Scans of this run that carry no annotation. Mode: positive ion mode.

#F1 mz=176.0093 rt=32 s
MAIN PEAKS (over 25%):
95.010 104.014 116.005
OTHER PEAKS (up to 25%):
74.925 85.952 86.004 86.068 86.992 90.000 96.005 105.005 106.999 117.048 125.010 146.007

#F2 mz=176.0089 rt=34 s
MAIN PEAKS (over 25%):
86.002 95.009 104.014 116.006
OTHER PEAKS (up to 25%):
75.979 86.992 95.993 96.013 98.988 107.000 108.990 118.002 125.008 146.007

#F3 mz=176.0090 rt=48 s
MAIN PEAKS (over 25%):
95.009 96.001 104.012 116.006
OTHER PEAKS (up to 25%):
86.006 86.993 99.949 105.012 106.995 108.009 109.991 118.002 120.005 125.009 137.009 146.007

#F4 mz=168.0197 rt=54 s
MAIN PEAKS (over 25%):
100.002 101.004 101.997 108.016 110.010 138.017 138.993
OTHER PEAKS (up to 25%):
69.998 78.016 79.003 84.958 89.003 91.982 92.003 92.997 99.038 102.970 109.005 112.007 119.002 120.982 121.975 122.990 123.114 130.014 139.017 156.021 157.973

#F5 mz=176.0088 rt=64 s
MAIN PEAKS (over 25%):
86.004 95.009 104.015
OTHER PEAKS (up to 25%):
77.000 77.987 86.969 86.997 96.000 116.008 116.998 118.992 120.969 125.012 137.004 146.009

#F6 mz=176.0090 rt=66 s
MAIN PEAKS (over 25%):
86.003 95.009 104.013 116.005 146.009
OTHER PEAKS (up to 25%):
76.998 77.986 79.022 86.064 86.990 95.033 95.997 97.991 106.989 107.003 108.009 109.989 117.007 125.011 134.977 136.957 140.961 147.007 156.983

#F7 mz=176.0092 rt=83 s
MAIN PEAKS (over 25%):
95.008 104.013 116.006
OTHER PEAKS (up to 25%):
74.031 86.004 86.991 96.001 99.003 105.009 107.005 125.010 146.005

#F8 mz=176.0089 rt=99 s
MAIN PEAKS (over 25%):
86.006 95.008 104.014
OTHER PEAKS (up to 25%):
72.991 76.996 77.989 85.982 86.992 87.889 94.971 95.104 95.997 96.999 105.014 108.993 116.005 116.993 118.000 125.010 128.014 134.017

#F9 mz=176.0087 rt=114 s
MAIN PEAKS (over 25%):
86.001 95.008 104.013
OTHER PEAKS (up to 25%):
76.998 79.014 88.078 94.979 95.999 107.000 116.005 116.997 146.001

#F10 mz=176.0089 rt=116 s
MAIN PEAKS (over 25%):
86.002 95.009 104.013 116.006
OTHER PEAKS (up to 25%):
86.096 86.992 88.000 95.085 95.998 107.001 125.008

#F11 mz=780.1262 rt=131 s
MAIN PEAKS (over 25%):
153.018 231.065 259.058 287.052 305.067 343.014 361.023 379.031 397.043 476.070 476.573 647.072 665.085
OTHER PEAKS (up to 25%):
123.042 149.020 150.029 195.030 232.074 253.009 287.007 288.059 315.020 324.999 333.042 360.983 362.027 475.154 666.090

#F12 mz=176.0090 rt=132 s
MAIN PEAKS (over 25%):
95.009 104.014 116.007
OTHER PEAKS (up to 25%):
86.003 87.924 97.982 99.128 103.983 125.011 146.012

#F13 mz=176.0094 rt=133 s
MAIN PEAKS (over 25%):
95.009 104.013
OTHER PEAKS (up to 25%):
76.997 77.992 86.005 96.001 116.005 125.009 146.007

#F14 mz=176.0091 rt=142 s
MAIN PEAKS (over 25%):
86.004 95.008 104.014
OTHER PEAKS (up to 25%):
86.993 95.075 95.999 116.005 125.011 146.007

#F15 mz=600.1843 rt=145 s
MAIN PEAKS (over 25%):
153.018 185.058 189.018 231.064 281.044 283.061 301.071 309.039 403.119 555.128
OTHER PEAKS (up to 25%):
93.034 154.022 207.027 208.028 215.069 253.056 284.064 299.056 310.038 325.072 327.055 401.107 404.118 429.103 430.100 435.072 537.116 556.136

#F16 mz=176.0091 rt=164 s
MAIN PEAKS (over 25%):
86.004 95.009 96.010 104.014 116.005 125.012
OTHER PEAKS (up to 25%):
76.998 86.093 86.993 88.918 94.962 96.999 98.001 107.001 116.996 118.002 118.028 126.010 130.022 146.008 148.005

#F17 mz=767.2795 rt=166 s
MAIN PEAKS (over 25%):
264.101 384.145
OTHER PEAKS (up to 25%):
236.106 265.105 385.149

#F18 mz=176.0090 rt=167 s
MAIN PEAKS (over 25%):
95.009 104.014
OTHER PEAKS (up to 25%):
72.990 76.984 86.005 95.996 99.008 109.128 116.004 125.009

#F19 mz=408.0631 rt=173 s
MAIN PEAKS (over 25%):
179.069 191.073 201.054 292.073 323.077 347.092 349.100 363.120 381.137
OTHER PEAKS (up to 25%):
79.021 117.074 123.046 147.052 151.072 163.038 178.033 206.055 239.107 240.015 295.060 309.079 317.045 319.055 348.101 363.043 365.105 377.101 378.106

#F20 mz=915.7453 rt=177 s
MAIN PEAKS (over 25%):
313.105 341.101
OTHER PEAKS (up to 25%):
153.017 191.069 271.059 281.080 297.039 309.075 310.084 314.112 342.104 397.061 415.073 423.074 433.077 451.087 543.126 557.139 557.645 755.166 756.171 773.178 774.175

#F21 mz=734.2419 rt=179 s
MAIN PEAKS (over 25%):
313.104 341.100
OTHER PEAKS (up to 25%):
191.068 281.080 298.082 310.082 314.112 342.105

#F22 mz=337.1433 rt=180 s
MAIN PEAKS (over 25%):
146.072 147.044 155.061 174.066 217.083 235.097 337.148
OTHER PEAKS (up to 25%):
79.057 95.044 103.011 117.067 128.063 129.069 131.045 149.061 152.952 155.002 159.044 159.082 161.097 171.092 174.025 175.028 187.039 204.053 259.089 279.088 292.010

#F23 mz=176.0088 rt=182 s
MAIN PEAKS (over 25%):
86.003 95.009 104.013 116.005
OTHER PEAKS (up to 25%):
86.994 95.072 95.999 125.009

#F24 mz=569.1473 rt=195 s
MAIN PEAKS (over 25%):
147.081 203.034 295.012 313.057 386.093
OTHER PEAKS (up to 25%):
97.029 119.086 148.084 165.091 204.035 221.051 239.062 240.981 249.025 258.994 277.002 294.083 296.016 322.060 395.097 423.077 441.090 479.033

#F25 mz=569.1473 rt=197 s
MAIN PEAKS (over 25%):
147.080 203.034 295.012 313.055
OTHER PEAKS (up to 25%):
91.055 97.028 119.085 121.102 148.084 165.093 204.041 239.061 240.981 249.025 258.993 277.005 294.082 296.015 314.057 322.060 386.091 387.100 395.105 423.079 441.083 479.032

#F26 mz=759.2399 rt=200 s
MAIN PEAKS (over 25%):
224.008 391.115
OTHER PEAKS (up to 25%):
189.091 225.013 242.020 389.101 390.104 392.120

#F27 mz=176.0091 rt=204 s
MAIN PEAKS (over 25%):
86.005 95.010 104.014 116.008
OTHER PEAKS (up to 25%):
76.998 86.101 86.994 96.008 96.998 98.094 99.008 102.954 105.016 117.997 118.991 125.009 126.017 137.005

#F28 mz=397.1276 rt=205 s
MAIN PEAKS (over 25%):
117.065 135.080 147.042 163.079 203.035
OTHER PEAKS (up to 25%):
91.055 105.068 107.055 107.087 111.961 119.057 120.060 127.040 131.051 134.098 146.071 148.050 160.083 161.062 202.022 210.122 229.161 233.047 273.041 319.129 347.120 365.104 369.184

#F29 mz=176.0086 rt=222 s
MAIN PEAKS (over 25%):
86.003 95.009 104.013
OTHER PEAKS (up to 25%):
76.998 86.994 94.943 95.067 105.014 107.001 107.989 116.006 116.996 125.010 146.007 152.987

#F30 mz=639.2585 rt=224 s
MAIN PEAKS (over 25%):
339.159
OTHER PEAKS (up to 25%):
147.044 219.102 233.043 271.095 283.099 340.162

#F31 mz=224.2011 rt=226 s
MAIN PEAKS (over 25%):
224.200
OTHER PEAKS (up to 25%):
70.062 85.052 93.054 95.047 100.109 109.104 123.116 126.090 156.940 168.140 169.145

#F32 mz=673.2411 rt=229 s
MAIN PEAKS (over 25%):
613.187 673.245
OTHER PEAKS (up to 25%):
119.049 147.045 191.068 209.078 211.074 269.084 271.096 283.076 311.129 312.134 327.040 345.115 385.143 439.126 467.157 478.108 481.125 482.137 493.128 511.135 535.185 597.132 598.150 614.188 655.229 656.245

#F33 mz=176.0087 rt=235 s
MAIN PEAKS (over 25%):
86.005 95.009 104.013 116.004 125.012
OTHER PEAKS (up to 25%):
79.022 95.990 97.993 105.017 106.999 118.000 120.962 146.010

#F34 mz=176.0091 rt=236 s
MAIN PEAKS (over 25%):
86.005 86.994 95.009 104.014
OTHER PEAKS (up to 25%):
79.019 95.998 97.000 102.951 107.988 109.988 116.005 116.133 125.005 152.992 156.989

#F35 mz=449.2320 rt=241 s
MAIN PEAKS (over 25%):
269.044
OTHER PEAKS (up to 25%):
269.009 270.051 271.062 393.171 449.236

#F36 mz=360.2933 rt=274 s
MAIN PEAKS (over 25%):
79.020 282.278
OTHER PEAKS (up to 25%):
97.102 156.136 163.148 170.156 247.242 283.277

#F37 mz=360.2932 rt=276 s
MAIN PEAKS (over 25%):
79.021 282.280
OTHER PEAKS (up to 25%):
79.054 83.084 86.058 93.069 97.101 100.077 117.073 119.057 125.134 128.105 135.121 149.012 149.130 156.138 172.960 177.161 184.208 195.173 207.210 211.016 212.204 233.041 247.191 247.240 265.247 266.258

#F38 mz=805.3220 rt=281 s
MAIN PEAKS (over 25%):
693.201 749.261 750.265
OTHER PEAKS (up to 25%):
269.044 298.048 299.056 311.049 337.111 339.088 355.118 356.121 429.023 579.084 625.138 635.156 636.149 637.138 638.135 675.178 681.201 694.200 695.204 737.263 805.328

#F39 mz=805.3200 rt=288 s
MAIN PEAKS (over 25%):
337.109 635.151 636.157 691.215 731.244 749.262 805.316
OTHER PEAKS (up to 25%):
257.046 269.044 270.047 281.041 299.054 323.050 337.075 338.110 355.116 367.119 379.113 395.144 567.096 579.092 621.137 623.158 675.179 692.222 693.194 732.265 750.262

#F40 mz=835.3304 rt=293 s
MAIN PEAKS (over 25%):
311.055 355.116 367.116 779.267 835.330
OTHER PEAKS (up to 25%):
283.059 296.033 299.056 312.057 349.107 356.120 365.102 368.121 369.128 411.180 425.162 706.194 723.213 724.218 761.258 780.276 781.283

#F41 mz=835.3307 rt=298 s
MAIN PEAKS (over 25%):
311.055 367.117
OTHER PEAKS (up to 25%):
283.060 296.033 312.057 355.118 368.123 835.336

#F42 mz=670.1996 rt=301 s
MAIN PEAKS (over 25%):
466.111
OTHER PEAKS (up to 25%):
116.053 172.115 205.004 219.021 281.040 464.110 465.113 467.114 468.105

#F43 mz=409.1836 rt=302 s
MAIN PEAKS (over 25%):
116.052 172.116 204.087 355.116
OTHER PEAKS (up to 25%):
81.066 89.038 128.140 149.136 160.993 173.121 203.844 232.032 255.863 256.033 281.309 284.039 288.893 290.893 306.092 311.054 330.240 331.253 353.103

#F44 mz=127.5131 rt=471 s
MAIN PEAKS (over 25%):
71.929
OTHER PEAKS (up to 25%):
78.012 79.995 86.004 86.994 89.939 90.947 95.011 97.950 99.937 100.946 108.956 114.972 117.911 124.960 125.960

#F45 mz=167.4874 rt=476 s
MAIN PEAKS (over 25%):
100.002 101.998 108.017 109.005
OTHER PEAKS (up to 25%):
83.987 85.961 87.016 91.996 92.996 94.944 100.957 100.991 102.115 107.994 111.001 112.013 118.983 120.012 133.986 138.017 138.990 139.923 139.997 150.028 154.951 155.955 156.025 163.955

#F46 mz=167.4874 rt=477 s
MAIN PEAKS (over 25%):
100.003 101.999 108.017 109.006
OTHER PEAKS (up to 25%):
79.002 79.115 87.018 90.969 90.996 91.988 92.992 96.026 100.942 101.005 106.029 110.008 111.005 118.009 120.982 125.949 135.903 136.919 138.021 138.992 140.907 148.914 155.958 163.953

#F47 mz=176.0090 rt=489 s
MAIN PEAKS (over 25%):
86.005 95.009 104.014 116.005
OTHER PEAKS (up to 25%):
77.000 77.987 86.992 96.000 117.003 125.010 146.006

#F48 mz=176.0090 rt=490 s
MAIN PEAKS (over 25%):
86.004 95.010 104.014 116.006
OTHER PEAKS (up to 25%):
77.988 85.974 86.992 96.001 107.000 107.090 108.992 125.010 146.007

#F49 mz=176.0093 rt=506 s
MAIN PEAKS (over 25%):
86.002 95.010 104.014 116.005
OTHER PEAKS (up to 25%):
71.008 76.999 77.990 86.995 87.996 91.122 95.999 96.941 102.954 105.012 106.010 109.989 118.000 125.012 146.007

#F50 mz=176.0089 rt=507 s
MAIN PEAKS (over 25%):
95.009 104.014
OTHER PEAKS (up to 25%):
76.998 86.003 86.995 96.008 99.004 116.006 146.008

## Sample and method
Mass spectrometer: Maxis II HD Bruker q-TOF
Run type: standard
Project: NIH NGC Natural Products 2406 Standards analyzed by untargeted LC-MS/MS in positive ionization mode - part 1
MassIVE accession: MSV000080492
